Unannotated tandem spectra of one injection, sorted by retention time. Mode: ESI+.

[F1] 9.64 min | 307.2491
109.101 ... 16
135.117 ... 11
149.094 ... 14
163.110 ... 21
177.126 ... 12
177.164 ... 11
219.209 ... 11
243.210 ... 25
261.222 ... 41
305.156 ... 100

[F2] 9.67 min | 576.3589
277.160 ... 33
291.165 ... 31
306.172 ... 36
361.242 ... 31
417.243 ... 31
439.766 ... 32
507.808 ... 29
573.347 ... 50
573.909 ... 100
574.405 ... 64

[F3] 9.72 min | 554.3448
129.992 ... 36
144.078 ... 35
214.153 ... 42
417.731 ... 34
446.820 ... 40
534.573 ... 36
543.865 ... 36
551.354 ... 100
551.623 ... 40
552.390 ... 62

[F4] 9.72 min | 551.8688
133.093 ... 91
214.142 ... 75
227.957 ... 79
254.142 ... 84
268.296 ... 79
299.917 ... 82
380.773 ... 100
503.245 ... 75
543.374 ... 95
549.581 ... 90

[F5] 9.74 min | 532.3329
210.122 ... 24
226.948 ... 29
284.921 ... 28
395.232 ... 28
439.255 ... 30
521.377 ... 100
529.306 ... 48
529.870 ... 77
530.372 ... 27
530.521 ... 74

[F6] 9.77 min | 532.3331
226.954 ... 84
276.158 ... 67
362.930 ... 69
521.352 ... 56
521.866 ... 54
522.382 ... 65
529.299 ... 58
529.878 ... 53
530.380 ... 100
530.527 ... 56

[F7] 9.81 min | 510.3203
166.091 ... 33
373.714 ... 24
471.106 ... 45
480.732 ... 25
499.358 ... 37
499.852 ... 27
500.366 ... 41
507.322 ... 58
508.341 ... 34
508.544 ... 100

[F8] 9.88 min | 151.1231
91.060 ... 6
105.060 ... 5
111.943 ... 5
118.064 ... 6
120.087 ... 5
126.946 ... 6
134.096 ... 18
134.126 ... 6
135.103 ... 100
136.108 ... 17

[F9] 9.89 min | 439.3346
147.120 ... 14
165.095 ... 14
165.136 ... 14
175.108 ... 14
226.949 ... 16
245.199 ... 18
261.216 ... 14
268.231 ... 14
305.251 ... 15
437.235 ... 100

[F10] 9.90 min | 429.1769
147.091 ... 11
226.951 ... 49
227.079 ... 10
321.240 ... 42
322.240 ... 15
327.287 ... 32
328.291 ... 11
349.269 ... 100
350.275 ... 24
427.298 ... 11

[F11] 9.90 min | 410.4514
105.084 ... 96
121.987 ... 88
153.807 ... 78
193.187 ... 80
218.201 ... 98
235.207 ... 90
352.262 ... 96
352.291 ... 78
371.168 ... 100
405.814 ... 82

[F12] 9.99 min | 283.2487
107.088 ... 18
121.099 ... 21
135.115 ... 15
137.133 ... 18
149.131 ... 28
149.154 ... 14
177.163 ... 23
219.210 ... 80
237.219 ... 100
281.149 ... 14

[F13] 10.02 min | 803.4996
173.021 ... 5
301.142 ... 6
362.283 ... 6
362.995 ... 5
410.467 ... 6
413.264 ... 100
414.267 ... 33
415.270 ... 17
430.906 ... 9
581.933 ... 5

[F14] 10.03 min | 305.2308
137.133 ... 89
221.983 ... 91
229.016 ... 100
254.228 ... 91
268.909 ... 100
285.177 ... 80
303.106 ... 82
303.146 ... 73
303.269 ... 84

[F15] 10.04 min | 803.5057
226.950 ... 15
301.146 ... 22
306.096 ... 9
379.757 ... 10
413.265 ... 100
414.267 ... 41
415.266 ... 13
430.908 ... 8
708.827 ... 10
800.484 ... 11

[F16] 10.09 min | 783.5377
281.172 ... 2
301.141 ... 4
393.297 ... 100
394.300 ... 28
395.303 ... 4
413.265 ... 37
414.268 ... 14
415.271 ... 2

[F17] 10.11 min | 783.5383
301.140 ... 3
393.298 ... 100
394.300 ... 22
395.303 ... 4
413.265 ... 42
414.269 ... 11

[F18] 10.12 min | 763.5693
142.108 ... 5
259.175 ... 6
297.184 ... 6
373.979 ... 6
375.255 ... 6
376.246 ... 6
393.296 ... 100
394.297 ... 29
395.299 ... 11
763.564 ... 7

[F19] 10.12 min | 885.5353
226.953 ... 3
301.140 ... 5
413.264 ... 36
414.268 ... 8
494.563 ... 3
495.299 ... 100
496.301 ... 32
497.304 ... 4
498.901 ... 3
609.269 ... 7

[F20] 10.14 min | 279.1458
47.917 ... 5
136.872 ... 5
139.034 ... 5
149.023 ... 100
150.026 ... 16
167.036 ... 11
197.009 ... 5
241.004 ... 7

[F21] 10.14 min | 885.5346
226.952 ... 10
413.264 ... 54
414.269 ... 15
495.297 ... 100
496.301 ... 57
498.241 ... 9
591.259 ... 9
608.258 ... 10
609.267 ... 28
610.271 ... 11

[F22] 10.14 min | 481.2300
255.247 ... 2
256.998 ... 2
352.384 ... 2
413.264 ... 100
413.336 ... 3
414.267 ... 40
415.271 ... 6
454.289 ... 3

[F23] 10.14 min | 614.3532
149.019 ... 72
226.952 ... 100
235.023 ... 52
291.089 ... 63
300.997 ... 55
317.126 ... 43
319.009 ... 48
372.180 ... 64
429.242 ... 59
458.117 ... 49

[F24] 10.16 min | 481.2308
187.036 ... 2
301.138 ... 5
413.265 ... 100
414.269 ... 45
415.275 ... 3
433.269 ... 2
454.296 ... 3
479.420 ... 3

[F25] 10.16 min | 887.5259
226.951 ... 45
413.265 ... 71
414.261 ... 35
415.259 ... 27
495.299 ... 57
496.300 ... 46
550.259 ... 30
609.268 ... 100
610.280 ... 39
611.276 ... 35

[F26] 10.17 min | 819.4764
226.950 ... 4
362.919 ... 4
413.271 ... 10
427.276 ... 4
429.240 ... 100
430.242 ... 34
431.239 ... 13
815.500 ... 7
816.500 ... 4
817.523 ... 5

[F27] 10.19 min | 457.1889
137.103 ... 8
181.116 ... 7
302.134 ... 9
353.300 ... 9
375.282 ... 30
376.289 ... 10
377.295 ... 9
413.267 ... 100
414.269 ... 72
455.280 ... 14

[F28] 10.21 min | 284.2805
121.105 ... 51
149.130 ... 65
153.126 ... 71
181.159 ... 59
219.213 ... 84
237.223 ... 100
240.918 ... 64
250.180 ... 53
266.191 ... 53
282.214 ... 55

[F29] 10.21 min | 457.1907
187.150 ... 9
287.112 ... 9
375.283 ... 13
376.295 ... 13
413.265 ... 100
414.267 ... 78
415.273 ... 15
433.281 ... 9
455.278 ... 15
455.316 ... 12

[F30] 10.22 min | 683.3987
133.086 ... 58
155.072 ... 60
200.956 ... 70
208.002 ... 60
226.949 ... 100
292.092 ... 61
294.937 ... 62
345.195 ... 66
383.804 ... 61
447.901 ... 60

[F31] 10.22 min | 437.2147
149.020 ... 100
184.894 ... 39
215.159 ... 46
227.189 ... 45
280.159 ... 62
301.922 ... 37
320.854 ... 42
374.264 ... 37
434.282 ... 70
435.291 ... 66

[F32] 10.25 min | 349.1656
196.075 ... 100
217.116 ... 90
231.134 ... 64
256.262 ... 72
305.171 ... 74
309.198 ... 62
324.353 ... 92
331.139 ... 66
347.167 ... 70
347.213 ... 70

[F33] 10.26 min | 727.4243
107.962 ... 66
123.079 ... 71
294.939 ... 64
305.098 ... 90
332.853 ... 74
383.153 ... 71
413.271 ... 100
566.893 ... 81
640.947 ... 90
685.429 ... 92

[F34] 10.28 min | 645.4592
174.933 ... 66
226.951 ... 91
234.151 ... 58
258.199 ... 58
415.317 ... 100
425.083 ... 59
488.291 ... 58
511.892 ... 68
642.465 ... 66
643.587 ... 100

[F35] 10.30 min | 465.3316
177.126 ... 12
194.126 ... 23
195.131 ... 11
235.129 ... 100
236.132 ... 11
347.255 ... 21
348.261 ... 14
427.278 ... 27
463.293 ... 37
463.772 ... 12

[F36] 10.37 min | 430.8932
158.963 ... 24
226.949 ... 100
228.951 ... 10
297.023 ... 10
311.289 ... 9
312.288 ... 16
428.361 ... 10
429.174 ... 10
429.285 ... 32
429.315 ... 26

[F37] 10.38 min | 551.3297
99.115 ... 58
207.094 ... 72
416.780 ... 54
484.350 ... 47
492.555 ... 100
501.403 ... 49
503.243 ... 54
505.377 ... 55
535.447 ... 49
543.858 ... 60

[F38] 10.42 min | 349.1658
181.822 ... 100
237.120 ... 79
254.111 ... 71
261.834 ... 79
271.142 ... 64
304.234 ... 82
311.154 ... 68
347.142 ... 88
347.195 ... 98
347.227 ... 88

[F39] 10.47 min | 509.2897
172.125 ... 40
250.109 ... 18
308.891 ... 20
439.149 ... 22
441.294 ... 26
448.330 ... 18
471.109 ... 18
479.260 ... 19
506.278 ... 19
507.326 ... 100

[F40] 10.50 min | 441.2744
93.070 ... 41
225.011 ... 36
254.193 ... 35
305.164 ... 40
313.091 ... 37
369.220 ... 40
422.446 ... 40
438.241 ... 100
439.199 ... 40
439.329 ... 81

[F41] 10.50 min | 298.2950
94.025 ... 100
159.974 ... 79
160.967 ... 66
185.890 ... 85
189.003 ... 72
232.974 ... 66
251.241 ... 84
253.870 ... 77
279.220 ... 79
283.175 ... 69

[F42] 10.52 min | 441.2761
82.887 ... 41
139.086 ... 39
158.962 ... 42
193.886 ... 47
226.948 ... 56
268.149 ... 42
357.153 ... 44
439.124 ... 38
439.278 ... 100
439.352 ... 66

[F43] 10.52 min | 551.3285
111.038 ... 70
242.924 ... 71
250.193 ... 73
254.272 ... 62
282.315 ... 75
407.294 ... 70
481.252 ... 82
508.543 ... 73
545.424 ... 68
549.334 ... 100

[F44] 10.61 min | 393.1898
149.024 ... 100
158.959 ... 34
167.031 ... 56
179.180 ... 28
264.128 ... 37
269.056 ... 32
327.211 ... 34
375.154 ... 29
391.161 ... 37
391.215 ... 32

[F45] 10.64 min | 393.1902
128.951 ... 36
129.985 ... 41
149.023 ... 100
226.958 ... 37
227.192 ... 43
318.670 ... 45
329.115 ... 40
331.190 ... 45
335.840 ... 45
390.215 ... 37

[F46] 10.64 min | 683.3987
132.992 ... 76
226.951 ... 100
275.170 ... 57
284.261 ... 60
339.225 ... 74
441.297 ... 69
512.946 ... 66
612.632 ... 51
681.423 ... 57
681.435 ... 51

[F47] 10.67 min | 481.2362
110.037 ... 4
172.119 ... 5
235.128 ... 11
440.802 ... 5
441.297 ... 100
442.301 ... 32
443.294 ... 8
445.295 ... 5
465.242 ... 5
479.357 ... 6

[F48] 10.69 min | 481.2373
194.130 ... 7
314.179 ... 5
315.167 ... 5
347.261 ... 5
371.164 ... 6
414.259 ... 6
441.295 ... 100
442.298 ... 28
443.302 ... 7
478.793 ... 6

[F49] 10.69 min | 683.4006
123.940 ... 52
226.947 ... 76
245.111 ... 57
311.304 ... 53
329.071 ... 51
424.255 ... 60
499.333 ... 57
613.345 ... 57
640.958 ... 58
681.439 ... 100

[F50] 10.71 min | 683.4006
108.079 ... 43
114.045 ... 43
212.062 ... 43
226.951 ... 100
320.855 ... 43
339.218 ... 47
431.275 ... 45
436.255 ... 44
650.416 ... 46
681.424 ... 98

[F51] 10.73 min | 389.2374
109.101 ... 40
149.023 ... 55
184.887 ... 46
224.081 ... 33
347.214 ... 34
371.228 ... 100
374.242 ... 80
387.202 ... 41
387.233 ... 54
387.310 ... 47

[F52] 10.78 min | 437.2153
109.096 ... 59
149.025 ... 59
173.076 ... 60
197.972 ... 59
271.161 ... 73
327.161 ... 67
336.398 ... 61
434.327 ... 77
435.185 ... 100
435.232 ... 61

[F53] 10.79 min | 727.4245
158.962 ... 39
193.104 ... 57
226.954 ... 100
307.218 ... 42
320.868 ... 69
442.289 ... 55
489.267 ... 39
657.368 ... 45
685.430 ... 73
698.472 ... 46

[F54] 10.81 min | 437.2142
134.086 ... 27
230.116 ... 33
320.861 ... 40
329.248 ... 31
366.281 ... 29
367.120 ... 30
398.285 ... 32
434.288 ... 100
435.292 ... 76
435.337 ... 29

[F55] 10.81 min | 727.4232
238.918 ... 78
301.190 ... 83
341.317 ... 85
371.157 ... 80
388.346 ... 94
441.298 ... 83
525.827 ... 78
661.826 ... 88
686.431 ... 100
725.402 ... 86

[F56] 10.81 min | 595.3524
158.966 ... 100
173.082 ... 97
226.951 ... 68
273.157 ... 59
282.316 ... 49
454.214 ... 51
461.036 ... 62
525.276 ... 89
558.545 ... 55
592.365 ... 49

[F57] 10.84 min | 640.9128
226.954 ... 20
232.887 ... 10
244.173 ... 9
258.994 ... 9
337.214 ... 10
372.176 ... 9
438.409 ... 9
637.452 ... 9
638.680 ... 11
639.408 ... 100

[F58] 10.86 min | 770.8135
151.071 ... 16
158.967 ... 20
226.951 ... 100
294.943 ... 24
309.115 ... 15
430.914 ... 69
498.903 ... 35
516.396 ... 15
566.893 ... 21
702.866 ... 26

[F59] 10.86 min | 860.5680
226.951 ... 16
242.931 ... 9
320.863 ... 14
409.266 ... 10
441.299 ... 100
442.302 ... 34
443.305 ... 14
450.370 ... 10
586.451 ... 10
857.549 ... 10

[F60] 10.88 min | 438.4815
129.992 ... 57
171.004 ... 59
241.264 ... 56
242.290 ... 48
300.979 ... 57
305.150 ... 49
315.165 ... 64
338.346 ... 51
371.158 ... 100
397.250 ... 55

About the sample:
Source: Cyanobacteria
Instrument: maXis
Preparation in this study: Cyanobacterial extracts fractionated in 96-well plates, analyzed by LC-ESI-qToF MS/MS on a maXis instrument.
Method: LC-ESI-qToF MS/MS, maXis
Dataset: Cyanobacteria
